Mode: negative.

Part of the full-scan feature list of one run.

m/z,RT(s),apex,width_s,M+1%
537.093,159,5.1e0,3,-
620.030,160,6.1e0,5,-
231.973,160,2.0e0,4,-
178.975,161,6.1e0,4,-
101.023,161,6.1e0,4,-
323.093,161,1.8e1,4,-
118.928,161,3.0e0,4,-
589.018,161,2.0e0,5,-
833.287,162,1.8e1,5,-
218.105,163,3.4e1,2,-
152.893,163,6.7e0,6,-
134.990,163,1.2e1,7,-
312.820,163,3.0e0,3,-
727.198,164,3.6e1,5,-
144.921,164,2.0e0,3,-
1050.295,165,8.1e0,5,-
173.869,165,6.1e0,5,-
160.893,165,3.0e0,3,-
100.933,165,2.0e0,4,-
236.968,166,1.3e1,4,-
103.919,166,1.0e1,3,-
598.911,166,3.0e0,5,-
160.041,166,9.1e0,3,-
190.925,167,6.1e0,3,-
117.934,167,4.1e0,3,-
115.921,168,5.1e0,9,-
626.853,169,3.0e0,4,-
727.108,169,2.2e0,4,-
359.008,170,3.4e1,4,-
360.015,170,2.9e1,4,-
315.022,170,8.1e0,3,-
116.928,171,2.2e1,4,-
102.951,172,1.7e1,4,-
178.985,172,6.1e0,6,-
117.928,172,5.1e0,5,-
112.987,173,3.0e0,6,-
162.986,174,1.1e1,5,-
134.985,174,1.0e1,11,-
132.871,175,5.1e0,3,-
223.063,175,1.6e1,4,-
